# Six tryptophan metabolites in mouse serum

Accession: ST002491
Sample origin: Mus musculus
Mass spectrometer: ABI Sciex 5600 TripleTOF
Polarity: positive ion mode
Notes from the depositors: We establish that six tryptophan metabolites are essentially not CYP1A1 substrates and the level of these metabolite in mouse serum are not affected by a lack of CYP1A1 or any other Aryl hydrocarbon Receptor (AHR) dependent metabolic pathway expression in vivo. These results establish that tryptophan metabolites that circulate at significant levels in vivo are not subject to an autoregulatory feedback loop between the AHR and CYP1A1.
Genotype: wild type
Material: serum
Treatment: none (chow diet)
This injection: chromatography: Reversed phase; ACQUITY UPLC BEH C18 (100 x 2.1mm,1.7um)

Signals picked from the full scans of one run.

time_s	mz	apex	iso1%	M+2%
844	571.356	3.0e4	-	-
844	508.338	1.8e4	-	-
844	840.279	7.6e3	-	-
844	407.747	4.2e3	64	-
844	786.526	3.6e3	96	-
844	650.400	3.1e3	-	-
844	479.330	3.1e3	-	-
844	574.382	2.0e3	-	-
844	399.262	1.5e3	-	-
844	778.529	1.4e3	-	-
844	802.534	1.4e3	-	-
847	759.570	7.9e5	26	-
847	841.341	5.4e3	-	-
847	757.546	4.3e3	-	-
847	756.155	3.9e3	-	-
847	680.414	3.0e3	-	-
847	677.949	2.3e3	-	-
847	768.544	2.1e3	-	-
847	869.574	1.8e3	-	-
847	677.416	1.5e3	-	-
850	497.342	8.8e5	-	-
850	496.338	6.9e5	-	-
850	518.320	5.0e4	33	-
850	655.411	5.3e3	-	-
852	649.435	3.7e3	-	-
852	820.588	3.6e3	-	-
852	762.593	3.0e3	-	-
852	835.598	2.2e3	-	-
852	759.640	2.0e3	-	-
855	758.567	8.8e5	-	-
855	780.548	6.9e4	47	-
855	783.569	3.1e4	-	-
855	756.550	9.0e3	-	-
855	766.552	7.1e3	-	-
855	805.554	4.4e3	-	-
855	676.415	3.8e3	-	-
855	831.567	3.2e3	-	-
855	792.542	2.6e3	-	-
855	778.539	2.5e3	-	-
855	754.529	2.3e3	-	-
857	546.354	3.0e5	36	6
857	568.337	3.4e4	-	-
857	732.555	7.0e3	-	-
857	395.219	6.2e3	-	-
857	681.419	2.5e3	-	-
857	707.539	1.9e3	-	-
857	819.597	1.9e3	-	-
860	770.562	2.2e3	-	-
860	267.647	2.2e3	-	-
860	526.298	2.0e3	-	-
860	816.574	1.8e3	-	-
863	496.338	2.1e6	37	6
863	518.320	6.8e4	30	-
863	562.833	1.4e4	-	-
863	494.765	1.0e4	-	-
863	478.327	6.1e3	-	-
863	276.633	4.2e3	38	-
863	277.632	1.7e3	-	-
865	655.918	3.8e3	-	-
868	757.557	5.5e3	-	-
868	794.567	4.5e3	-	-
868	815.692	3.0e3	-	-
868	824.559	2.1e3	-	-
870	769.558	3.7e3	-	-
870	733.552	3.1e3	-	-
870	408.746	2.6e3	-	-
870	757.141	2.1e3	-	-
870	589.900	1.3e3	-	-
873	790.561	3.4e3	-	-
873	787.023	2.9e3	-	-
873	802.527	2.8e3	-	-
873	758.663	2.4e3	-	-
873	812.530	2.3e3	-	-
873	765.508	2.2e3	-	-
873	768.571	1.8e3	-	-
875	540.363	8.4e3	-	-
875	762.580	3.8e3	-	-
875	787.668	2.5e3	-	-
875	799.021	1.7e3	-	-
875	706.587	1.4e3	-	-
878	522.353	1.3e6	28	5
878	544.335	6.3e4	33	7
878	480.307	2.8e4	21	-
878	668.420	5.4e3	70	-
878	290.640	3.2e3	-	-
878	706.538	2.4e3	-	-
881	861.661	5.6e3	-	-
881	479.336	2.8e3	-	-
881	520.339	2.5e3	-	-
881	782.342	2.1e3	-	-
881	663.451	2.0e3	-	-
881	874.573	1.9e3	-	-
881	788.526	1.8e3	-	-
881	678.428	1.7e3	-	-
881	687.439	1.4e3	-	-
883	482.358	7.3e4	-	-
883	504.341	8.5e3	-	-
883	822.571	2.6e3	-	-
883	399.261	2.4e3	-	-
883	479.330	2.2e3	-	-
